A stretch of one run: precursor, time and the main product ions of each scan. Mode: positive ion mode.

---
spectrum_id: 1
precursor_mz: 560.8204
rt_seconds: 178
Mz: [558.336,557.316,556.318,555.309,545.947,539.347,538.323,537.305,520.272,458.261,453.252,436.221,425.255,409.246,342.184,340.168,317.142,294.155,278.153,249.137,248.122,243.145,243.113,226.112,183.148,170.043,147.074,130.049]
RelativeIntensity: [10,14,25,100,11,10,24,17,14,15,22,10,21,16,11,14,10,11,12,11,84,12,11,19,20,9,32,11]

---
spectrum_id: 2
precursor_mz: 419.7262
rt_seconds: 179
Mz: [399.195,366.223,365.215,338.230,337.221,252.132,245.125,240.169,231.118,230.112,217.131,213.085,183.147,155.081]
RelativeIntensity: [5,7,18,4,11,9,10,3,10,100,12,7,10,5]

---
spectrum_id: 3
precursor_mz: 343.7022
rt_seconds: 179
Mz: [327.099,314.166,311.194,310.187,305.234,301.132,265.067,230.150,229.154,223.073,217.134,214.127,211.147,209.071,207.113,197.079,172.111,170.124,169.106,164.078,120.085,112.086,111.090,104.051]
RelativeIntensity: [5,4,7,6,5,4,5,10,100,4,7,30,4,7,6,5,3,7,9,4,5,10,6,6]

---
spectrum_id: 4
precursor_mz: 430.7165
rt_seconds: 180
Mz: [430.714,399.188,360.212,359.196,348.182,345.987,337.216,284.131,252.138,249.114,248.092,246.110,245.125,233.092,232.097,230.113,218.128,217.132,216.122,213.085,183.148,176.091,166.087,155.041,120.075]
RelativeIntensity: [29,5,5,8,5,6,5,5,12,6,11,10,98,7,5,58,12,100,14,6,9,11,5,6,7]

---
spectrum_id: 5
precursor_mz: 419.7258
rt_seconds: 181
Mz: [399.193,366.219,365.215,338.228,337.223,252.134,245.128,232.116,231.112,230.112,217.133,213.085,183.148,155.076,133.058]
RelativeIntensity: [4,4,16,3,12,7,10,5,12,100,11,7,11,4,3]

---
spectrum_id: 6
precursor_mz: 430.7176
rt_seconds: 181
Mz: [430.719,429.160,405.205,404.179,402.213,398.205,377.963,360.199,359.200,358.978,349.108,345.218,324.127,290.130,246.127,245.127,244.155,231.113,221.105,218.132,217.132,216.245,205.097,197.095,123.115,101.071]
RelativeIntensity: [28,10,17,15,23,15,20,18,20,24,14,20,17,19,19,93,13,14,15,16,100,11,24,18,15,26]

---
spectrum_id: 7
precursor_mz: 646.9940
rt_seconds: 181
Mz: [645.033,628.317,472.233,429.215,428.211,419.716,411.186,395.224,377.213,363.180,332.170,331.164,323.168,314.134,296.174,278.148,266.124,252.133,250.116,249.095,235.118,234.112,226.119,216.100,212.134,207.125,198.122,171.118]
RelativeIntensity: [10,10,16,27,100,13,9,17,12,24,11,24,25,15,10,35,44,11,10,12,16,12,10,14,17,24,10,10]

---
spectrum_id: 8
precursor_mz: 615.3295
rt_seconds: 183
Mz: [615.331,578.286,577.285,556.312,555.319,544.294,485.294,480.268,474.205,461.288,449.239,363.160,342.189,341.176,340.161,266.127,251.129,248.120,245.136,244.130,235.115,227.097,226.112,221.094,213.124,201.127,173.128,150.058]
RelativeIntensity: [70,42,58,40,41,28,27,22,50,31,48,22,24,89,40,24,22,40,29,54,34,22,38,26,22,51,100,22]

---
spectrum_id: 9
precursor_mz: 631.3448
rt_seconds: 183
Mz: [631.348,610.296,576.213,571.264,569.133,529.345,528.778,484.286,483.263,483.200,443.181,351.200,330.203,296.190,268.169,255.022,253.112,244.129,237.110,226.122,223.137,213.095,211.129,195.110,183.154,158.140,131.049,127.090]
RelativeIntensity: [100,29,26,34,29,30,38,38,29,27,31,45,57,44,28,35,28,46,25,29,39,34,42,26,99,35,34,32]

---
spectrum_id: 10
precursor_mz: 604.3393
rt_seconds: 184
Mz: [557.324,556.319,555.313,550.303,522.274,458.263,454.247,453.249,425.257,410.248,408.236,341.166,340.162,312.171,308.195,249.124,248.122,243.103,240.040,226.120,211.143,201.121,200.139,199.124,183.152,173.125,147.071,130.046]
RelativeIntensity: [13,22,100,6,10,12,7,20,6,5,8,12,33,5,10,6,26,7,5,29,8,6,5,7,10,14,9,6]

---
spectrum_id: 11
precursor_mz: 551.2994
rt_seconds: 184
Mz: [509.998,489.234,487.268,466.234,453.934,422.232,419.764,389.210,362.071,326.207,316.199,302.188,250.113,236.958,230.152,229.152,228.132,216.136,215.141,213.083,211.139,201.140,200.139,195.109,184.948,173.128,167.080,111.966]
RelativeIntensity: [9,10,11,9,9,14,12,10,9,44,10,12,20,10,11,30,27,13,29,15,10,13,100,17,10,12,14,10]

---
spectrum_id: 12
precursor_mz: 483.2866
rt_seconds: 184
Mz: [481.258,476.229,475.293,473.188,436.241,396.240,391.232,362.708,354.131,343.180,340.151,317.194,312.159,307.187,306.006,274.905,273.169,269.123,229.158,216.140,215.139,212.148,195.153,185.094,183.151,166.080,155.081,98.060]
RelativeIntensity: [8,10,12,7,11,7,18,14,9,7,8,13,8,9,8,10,12,7,9,20,100,21,10,12,37,10,10,15]

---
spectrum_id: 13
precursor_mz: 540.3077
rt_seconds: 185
Mz: [538.326,444.232,440.257,427.259,426.264,417.745,410.248,409.248,391.230,365.229,326.192,316.182,312.195,309.199,308.195,298.168,294.179,240.139,229.139,228.133,216.139,215.138,211.141,201.133,200.138,195.109,183.151,183.109]
RelativeIntensity: [3,6,3,5,8,3,3,4,4,3,3,15,5,3,3,4,4,3,8,57,15,100,3,5,48,5,3,6]

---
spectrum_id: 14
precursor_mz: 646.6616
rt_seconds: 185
Mz: [526.266,519.271,500.238,429.214,428.212,395.222,377.204,367.236,363.174,332.170,331.160,324.176,323.167,296.153,278.150,268.164,267.118,266.124,249.098,235.114,216.099,207.123,198.120,195.113,183.150,181.101,120.079,106.051]
RelativeIntensity: [22,14,21,20,100,15,16,33,51,20,73,25,47,23,31,17,15,64,18,33,20,14,15,16,15,20,26,26]

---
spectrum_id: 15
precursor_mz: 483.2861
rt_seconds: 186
Mz: [481.161,469.214,465.286,439.200,436.935,409.246,407.164,405.196,392.241,387.171,340.155,331.164,323.127,321.124,313.152,312.178,308.195,303.101,298.149,280.202,268.205,245.115,230.106,215.137,211.137,197.165,177.097,84.042]
RelativeIntensity: [24,21,23,27,17,40,28,22,16,23,31,19,16,23,20,18,19,16,25,30,19,19,38,100,37,16,21,26]

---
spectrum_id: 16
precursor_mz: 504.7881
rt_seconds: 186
Mz: [468.261,455.284,451.199,440.282,422.233,410.272,363.186,339.197,330.662,325.188,307.169,262.146,253.150,232.121,231.119,230.112,227.113,226.120,215.146,213.083,201.129,199.127,198.122,116.064,101.072]
RelativeIntensity: [2,2,2,2,2,3,3,8,2,9,3,2,2,3,15,100,2,7,2,9,2,2,3,2,2]

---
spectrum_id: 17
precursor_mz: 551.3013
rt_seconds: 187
Mz: [549.243,523.206,518.152,495.226,476.787,474.231,453.945,450.186,447.287,437.741,435.065,427.250,327.207,326.211,326.110,318.190,300.330,248.913,229.152,226.117,217.053,215.127,200.138,198.118,195.078,189.085,183.111,173.085]
RelativeIntensity: [16,15,13,12,16,13,12,11,18,15,16,15,22,100,16,14,12,13,19,12,16,12,34,11,11,12,19,12]

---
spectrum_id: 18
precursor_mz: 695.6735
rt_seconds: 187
Mz: [647.248,534.668,429.213,428.208,413.159,411.201,395.231,388.181,380.197,367.232,363.180,349.162,331.159,323.172,296.157,285.107,278.144,269.108,256.090,252.135,245.125,235.112,226.118,216.093,212.139,195.112,120.079,101.070]
RelativeIntensity: [13,11,32,100,17,16,14,10,11,30,16,12,54,23,21,25,21,12,12,29,13,18,37,22,26,19,15,10]

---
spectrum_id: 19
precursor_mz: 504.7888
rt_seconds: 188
Mz: [503.281,503.232,425.227,390.216,371.106,339.202,329.181,318.172,292.100,287.111,247.148,237.192,231.119,230.112,230.071,227.109,226.115,225.149,223.182,215.146,214.087,213.084,204.138,201.123,198.118,197.118,115.085,110.070]
RelativeIntensity: [4,6,4,6,5,14,11,5,6,4,4,5,11,100,5,4,7,6,6,7,4,5,4,5,10,7,4,7]

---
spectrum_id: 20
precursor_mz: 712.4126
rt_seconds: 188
Mz: [712.414,701.368,600.326,599.327,565.288,483.510,473.233,439.242,380.224,371.198,368.199,341.175,330.189,320.164,310.103,292.167,292.100,284.146,264.135,250.120,235.151,229.150,228.135,226.117,223.116,183.126,180.076,165.103]
RelativeIntensity: [100,3,3,7,3,3,3,8,3,2,3,3,3,5,3,4,3,3,2,4,3,6,2,3,6,3,3,3]

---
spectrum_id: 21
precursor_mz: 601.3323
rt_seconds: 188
Mz: [601.335,598.792,555.310,512.297,487.297,453.244,425.250,393.180,371.222,326.209,301.199,300.184,295.165,284.149,278.165,277.161,271.103,248.149,246.130,245.117,235.081,217.151,213.120,212.133,211.145,204.136,200.152,185.055]
RelativeIntensity: [90,27,37,20,29,21,19,20,22,53,28,83,20,40,20,100,29,24,24,40,19,21,20,21,19,23,22,25]

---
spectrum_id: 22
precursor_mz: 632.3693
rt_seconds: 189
Mz: [630.356,629.346,615.226,513.301,500.218,489.239,449.131,424.303,376.190,339.208,322.118,308.182,294.150,266.122,261.118,258.142,244.118,242.179,233.129,218.131,217.133,209.087,196.080,191.089,186.125,171.111,169.096,157.091]
RelativeIntensity: [23,49,25,27,30,25,30,24,42,39,23,25,24,43,80,27,25,29,100,31,23,25,25,30,29,23,34,29]

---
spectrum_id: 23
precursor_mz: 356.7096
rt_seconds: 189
Mz: [321.227,321.182,320.165,319.046,300.183,300.139,294.155,292.191,291.158,278.165,258.151,243.151,240.142,239.142,230.155,230.115,229.152,229.098,217.125,201.140,198.125,180.117,180.073,167.006,166.059,152.079,121.038,111.095]
RelativeIntensity: [4,6,4,4,5,5,3,7,6,4,5,4,24,4,17,5,100,5,6,4,3,4,11,4,5,5,6,6]

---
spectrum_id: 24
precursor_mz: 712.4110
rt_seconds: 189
Mz: [712.416,695.391,678.325,652.292,606.258,601.812,600.338,428.262,428.208,364.228,330.195,302.145,295.128,292.168,275.182,275.153,248.002,245.129,244.099,234.108,229.150,223.116,217.126,215.143,213.132,183.122,169.134,159.112]
RelativeIntensity: [100,8,8,9,9,8,10,10,15,8,9,14,11,11,9,9,8,9,8,11,33,16,9,17,10,25,11,11]

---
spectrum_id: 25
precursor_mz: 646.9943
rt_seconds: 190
Mz: [629.292,576.279,575.293,558.277,430.213,429.210,428.213,377.208,364.180,363.166,331.161,323.166,295.175,266.122,249.095,235.123,234.070,227.126,226.110,217.128,217.081,212.136,199.109,195.108,183.149,177.101,120.079,106.053]
RelativeIntensity: [8,13,8,12,9,17,100,8,9,10,53,26,11,25,8,14,7,10,10,8,11,10,9,13,14,10,14,7]

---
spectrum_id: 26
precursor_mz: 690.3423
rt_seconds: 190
Mz: [673.328,429.216,428.212,411.189,407.187,397.169,377.213,367.240,363.164,331.159,323.170,314.165,314.129,296.156,278.146,269.105,263.096,252.139,252.081,244.126,241.104,235.117,234.110,229.150,226.112,195.110,110.068,106.047]
RelativeIntensity: [18,38,100,13,12,19,13,12,13,42,26,12,21,17,15,41,11,12,13,14,11,22,12,19,28,20,10,13]

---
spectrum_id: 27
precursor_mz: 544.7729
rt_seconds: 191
Mz: [543.242,525.962,507.493,476.245,458.204,431.238,424.477,392.167,384.302,368.453,337.218,317.141,313.198,311.056,308.210,300.127,299.137,254.097,250.917,248.111,244.141,218.127,212.102,211.141,208.962,182.133,136.073,121.079]
RelativeIntensity: [21,26,21,23,23,21,31,21,24,41,52,100,30,23,36,23,40,21,65,25,36,23,32,20,22,31,37,25]

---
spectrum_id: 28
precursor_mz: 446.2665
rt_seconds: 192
Mz: [437.215,436.224,426.253,408.231,340.164,339.202,327.204,326.204,310.184,294.133,259.109,244.112,243.109,231.152,230.156,229.154,229.117,226.105,200.134,198.130,195.093,195.035,183.149,181.051,129.103,129.061,116.074,101.075]
RelativeIntensity: [5,6,6,5,11,9,24,100,4,4,4,5,5,5,6,55,4,13,8,7,5,4,7,5,6,4,4,6]

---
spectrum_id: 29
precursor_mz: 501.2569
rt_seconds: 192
Mz: [498.258,403.227,397.040,390.176,373.225,365.212,337.217,313.183,302.158,273.128,262.141,261.116,252.132,251.129,245.130,233.122,231.115,230.111,217.128,213.086,209.075,184.149,183.149,183.083,155.076,136.078,133.059,115.083]
RelativeIntensity: [2,2,3,3,3,4,6,2,2,2,3,2,7,2,7,4,18,100,5,8,2,5,7,3,3,3,2,3]

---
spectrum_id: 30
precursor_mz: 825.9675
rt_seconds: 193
Mz: [825.966,822.452,693.928,687.104,581.947,561.949,505.218,466.281,454.200,427.914,403.177,382.190,369.230,362.190,348.935,347.070,346.161,338.997,295.068,272.151,262.143,254.143,245.900,229.160,222.129,215.259,173.130,133.052]
RelativeIntensity: [100,11,10,12,12,11,12,10,16,12,12,14,10,11,12,17,12,11,11,13,12,15,15,12,13,11,10,14]

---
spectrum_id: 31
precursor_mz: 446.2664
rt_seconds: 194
Mz: [425.273,405.022,393.364,384.184,358.226,351.149,340.156,338.185,328.211,327.214,326.206,325.184,313.160,312.155,311.141,294.801,284.152,253.117,244.152,244.108,229.151,226.127,211.139,207.091,186.087,183.093,147.071,86.091]
RelativeIntensity: [14,8,8,8,10,15,29,15,11,24,100,9,13,8,10,11,12,13,8,8,21,11,8,8,9,9,13,8]

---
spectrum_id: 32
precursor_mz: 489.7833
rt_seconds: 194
Mz: [453.235,453.200,408.238,391.191,377.198,368.190,340.158,327.216,327.182,326.205,318.136,309.154,243.110,240.081,231.160,229.152,227.118,226.117,202.121,201.120,198.121,173.126,167.124,167.079,116.069,104.054,97.068,86.100]
RelativeIntensity: [15,6,6,5,6,5,39,32,8,100,5,5,10,6,6,44,5,23,5,20,10,34,5,7,5,5,6,8]

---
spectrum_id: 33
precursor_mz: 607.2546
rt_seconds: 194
Mz: [607.255,604.358,604.107,580.254,577.232,567.327,555.303,531.306,489.273,450.194,428.213,417.197,403.151,346.185,343.182,340.164,339.199,335.178,327.204,326.195,279.135,262.136,247.094,233.125,229.153,187.103,184.105,120.085]
RelativeIntensity: [100,7,5,5,6,6,6,5,7,5,6,5,8,5,10,5,8,5,5,6,6,6,5,7,11,5,9,7]

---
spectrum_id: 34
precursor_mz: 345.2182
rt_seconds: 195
Mz: [343.139,332.209,326.204,320.213,291.216,274.138,253.143,252.153,251.150,238.117,234.061,233.135,230.162,230.108,229.152,224.162,223.148,217.083,211.148,207.133,206.133,205.140,184.144,178.136,153.107,116.067,116.034,110.067]
RelativeIntensity: [4,4,3,3,6,2,4,8,56,2,3,6,12,3,100,3,9,5,4,4,4,3,3,13,5,4,4,20]

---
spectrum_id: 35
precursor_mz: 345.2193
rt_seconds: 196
Mz: [345.224,330.186,324.184,316.821,306.212,305.244,292.227,267.112,257.161,252.141,251.150,239.076,234.119,233.121,230.152,229.153,225.162,224.164,223.152,223.122,222.053,211.143,207.134,206.137,183.150,178.124,110.070,86.094]
RelativeIntensity: [9,7,5,5,4,5,6,9,6,9,78,3,15,4,6,100,6,5,27,5,8,13,8,4,9,11,23,5]

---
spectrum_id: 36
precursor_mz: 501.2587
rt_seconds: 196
Mz: [453.249,425.245,399.199,348.171,340.166,337.220,326.203,324.681,313.155,273.124,260.987,248.102,235.141,233.091,231.119,230.112,229.162,226.122,215.133,213.090,204.131,201.120,185.081,183.142,173.128,155.082,116.066,86.096]
RelativeIntensity: [6,6,7,9,13,10,16,7,11,8,6,6,7,7,29,100,6,12,26,9,11,20,6,10,38,7,19,11]

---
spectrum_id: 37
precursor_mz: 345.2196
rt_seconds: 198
Mz: [345.215,302.196,251.184,251.150,251.081,230.163,229.152,223.164,215.061,215.031,213.096,178.153,178.132,173.131,116.058,111.076,110.070]
RelativeIntensity: [19,13,25,100,13,13,73,27,21,6,21,5,8,17,11,19,4]

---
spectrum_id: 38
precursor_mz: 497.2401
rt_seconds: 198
Mz: [489.273,489.197,358.162,358.122,346.197,343.178,341.100,331.158,330.144,329.128,279.129,270.151,261.128,248.134,248.106,247.098,243.107,231.110,230.074,199.141,199.105,184.039,173.128,136.073,134.039,118.080,117.072,116.070]
RelativeIntensity: [19,15,12,13,12,10,11,12,13,13,17,13,11,12,13,16,15,11,12,11,13,13,12,37,10,16,17,100]

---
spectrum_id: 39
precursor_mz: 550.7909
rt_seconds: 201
Mz: [507.254,497.272,399.193,366.218,365.217,337.222,264.138,263.138,252.124,245.129,240.166,235.142,232.116,231.115,230.113,218.137,217.132,213.085,183.147,155.082,136.071]
RelativeIntensity: [4,3,2,3,8,7,5,18,2,6,2,15,3,13,100,2,8,8,6,2,6]

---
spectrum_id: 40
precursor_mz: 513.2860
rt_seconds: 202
Mz: [486.261,472.296,455.260,439.252,427.262,414.239,373.173,358.211,343.187,342.177,330.184,294.189,247.119,246.115,245.113,244.123,227.098,217.129,200.147,199.142,195.110,181.097,171.146,120.078,116.071,111.041,101.069]
RelativeIntensity: [5,4,6,2,5,2,3,6,3,9,2,2,3,14,100,2,4,6,3,17,3,3,16,4,4,2,5]

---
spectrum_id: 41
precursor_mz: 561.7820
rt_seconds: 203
Mz: [532.276,527.293,501.274,501.253,456.236,433.219,430.235,429.208,399.198,360.187,359.207,348.194,302.098,263.136,236.141,235.139,232.129,227.100,224.003,218.152,217.126,215.144,197.131,183.147,155.080,151.119,129.095,116.068]
RelativeIntensity: [26,26,17,16,16,15,17,14,17,23,27,16,16,100,15,91,21,21,16,16,54,16,14,27,37,17,16,31]

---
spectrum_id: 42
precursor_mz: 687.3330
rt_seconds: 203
Mz: [685.357,685.311,619.267,548.220,535.227,534.213,528.291,516.216,472.213,459.730,441.252,440.254,440.190,401.189,341.211,333.189,314.139,309.153,288.115,262.093,230.164,229.154,213.120,212.104,207.111,205.114,184.111,167.083]
RelativeIntensity: [18,8,13,8,14,11,17,9,18,8,14,47,8,17,12,8,12,10,10,8,30,100,18,22,9,12,9,14]

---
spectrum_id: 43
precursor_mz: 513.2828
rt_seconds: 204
Mz: [473.218,469.228,455.273,455.241,427.271,400.089,390.238,374.076,373.177,358.218,344.179,343.198,342.181,326.158,292.182,267.221,246.108,245.113,235.124,229.155,213.110,199.103,178.135,177.099,171.147,120.080,118.089,116.067]
RelativeIntensity: [13,14,27,21,21,14,14,12,12,18,16,13,17,12,13,19,43,100,14,19,13,27,17,11,43,19,11,18]

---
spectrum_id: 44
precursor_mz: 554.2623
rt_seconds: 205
Mz: [554.260,517.318,483.231,437.228,410.282,407.749,358.115,337.218,336.126,334.097,312.132,312.017,299.036,283.058,280.149,261.125,257.057,249.005,235.111,232.119,231.113,230.118,204.147,186.097,185.096,183.149,116.071,107.051]
RelativeIntensity: [100,5,11,7,5,7,5,6,5,6,6,5,7,6,5,8,7,5,6,6,6,8,7,7,7,11,19,5]

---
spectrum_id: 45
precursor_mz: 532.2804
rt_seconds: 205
Mz: [532.276,510.148,494.235,489.955,444.234,443.217,417.184,415.230,391.167,368.178,331.151,330.981,330.149,302.155,285.120,283.157,265.124,233.095,230.141,230.114,190.106,184.099,172.006,171.054,116.074,91.053,87.096,86.095]
RelativeIntensity: [26,15,18,13,27,50,13,15,15,21,27,17,100,33,14,15,12,15,15,13,14,13,13,15,21,13,16,18]

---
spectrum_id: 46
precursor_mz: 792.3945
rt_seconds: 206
Mz: [792.396,790.417,696.326,571.309,548.266,531.319,478.213,473.239,471.226,408.192,384.234,383.229,374.169,327.193,326.176,318.113,298.172,286.170,261.124,245.129,233.125,230.165,229.153,227.098,217.128,213.102,205.136,199.112]
RelativeIntensity: [83,100,9,10,56,9,9,15,9,11,15,27,11,10,30,10,11,17,11,28,9,11,52,23,12,9,9,9]

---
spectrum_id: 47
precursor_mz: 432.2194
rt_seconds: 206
Mz: [379.206,377.148,370.196,351.059,326.172,324.233,316.161,246.132,235.146,231.143,227.099,223.140,217.126,211.141,209.110,205.100,200.109,188.080,184.115,170.099,169.096,150.057,141.097,120.079,120.060,116.072,110.074,76.039]
RelativeIntensity: [20,17,19,26,16,20,12,15,18,19,17,19,23,14,16,14,21,16,17,11,19,21,15,100,21,17,17,14]

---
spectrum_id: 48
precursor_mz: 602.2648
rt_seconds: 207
Mz: [602.266,490.750,487.207,460.200,459.197,453.214,443.226,366.193,360.189,343.187,341.131,340.138,326.181,313.127,297.114,280.157,277.151,274.160,264.130,263.131,246.133,245.127,217.134,215.076,213.124,191.024,132.920,116.073]
RelativeIntensity: [92,17,96,18,33,12,12,14,100,14,22,41,16,20,12,19,19,16,23,15,29,38,60,19,23,13,11,26]

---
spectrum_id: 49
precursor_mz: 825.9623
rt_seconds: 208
Mz: [825.966,693.944,677.965,604.325,582.923,580.996,561.185,472.221,469.916,457.683,379.215,360.197,342.170,326.196,324.205,299.909,270.030,266.885,264.099,253.141,247.887,245.864,230.105,212.101,209.089,200.102,185.112,181.096]
RelativeIntensity: [100,14,10,9,11,8,9,9,8,10,7,10,13,9,14,9,9,9,11,11,9,8,8,10,8,13,9,9]

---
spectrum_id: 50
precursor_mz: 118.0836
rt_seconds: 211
Mz: [118.084,91.053]
RelativeIntensity: [100,27]

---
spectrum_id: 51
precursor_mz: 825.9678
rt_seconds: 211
Mz: [825.967,824.459,823.418,822.431,726.297,708.356,614.177,593.207,589.282,543.971,478.181,383.227,361.205,360.194,300.194,300.183,292.097,282.149,275.088,274.091,262.886,245.894,229.139,226.112,217.131,204.087,184.153,106.047]
RelativeIntensity: [100,17,16,13,11,20,12,12,12,12,13,14,12,14,15,11,19,12,18,14,15,23,11,12,23,12,13,11]

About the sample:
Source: Staphylococcus aureus
Acquired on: maXis
This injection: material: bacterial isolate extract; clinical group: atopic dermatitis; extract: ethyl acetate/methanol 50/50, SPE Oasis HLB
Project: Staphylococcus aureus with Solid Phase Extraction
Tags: metabolomics, LC-MS
